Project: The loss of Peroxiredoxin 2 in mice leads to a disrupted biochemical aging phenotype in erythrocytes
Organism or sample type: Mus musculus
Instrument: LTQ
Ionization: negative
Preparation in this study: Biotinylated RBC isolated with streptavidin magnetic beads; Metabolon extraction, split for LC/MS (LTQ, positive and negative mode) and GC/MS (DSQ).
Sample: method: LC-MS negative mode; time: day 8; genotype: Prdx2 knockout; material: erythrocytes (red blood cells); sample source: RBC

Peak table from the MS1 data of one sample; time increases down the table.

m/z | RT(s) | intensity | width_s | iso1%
381.8 | 273 | 1.3e3 | 5 | -
460.9 | 274 | 2.5e3 | 1 | -
670.3 | 274 | 1.8e3 | 5 | -
590.6 | 274 | 1.8e3 | 4 | -
259.1 | 274 | 1.7e3 | 4 | -
413.2 | 274 | 1.6e3 | 2 | -
451.7 | 274 | 1.6e3 | 4 | -
445.6 | 274 | 1.5e3 | 2 | -
496.4 | 274 | 1.4e3 | 2 | -
547.3 | 274 | 1.3e3 | 6 | -
174.3 | 274 | 1.2e4 | 3 | -
181.1 | 274 | 5.3e3 | 40 | -
384.7 | 274 | 2.7e3 | 6 | -
443.7 | 274 | 1.8e3 | 4 | -
407.1 | 274 | 1.7e3 | 8 | -
325.4 | 274 | 1.5e3 | 7 | -
602.4 | 274 | 1.5e3 | 4 | -
338.5 | 274 | 1.5e3 | 8 | -
568.4 | 274 | 1.3e3 | 2 | -
363.2 | 274 | 3.4e3 | 6 | -
370.7 | 274 | 2.5e3 | 16 | -
502.6 | 274 | 2.4e3 | 4 | -
442.8 | 274 | 2.1e3 | 3 | -
354.8 | 274 | 2.0e3 | 2 | -
459.3 | 274 | 1.8e3 | 5 | -
485.7 | 274 | 1.8e3 | 9 | -
677.2 | 274 | 1.4e3 | 3 | -
633.6 | 275 | 1.7e3 | 3 | -
615.7 | 275 | 1.6e3 | 5 | -
623.2 | 275 | 1.5e3 | 2 | -
548.7 | 275 | 1.3e3 | 6 | -
440.4 | 275 | 5.1e3 | 4 | -
326.2 | 275 | 2.8e3 | 4 | -
476.2 | 275 | 2.3e3 | 5 | -
378.4 | 275 | 1.5e3 | 4 | -
407.9 | 275 | 1.5e3 | 5 | -
673.2 | 276 | 2.8e3 | 2 | 50
240.2 | 276 | 2.7e3 | 4 | -
586.4 | 276 | 1.8e3 | 6 | -
424.7 | 276 | 1.7e3 | 14 | -
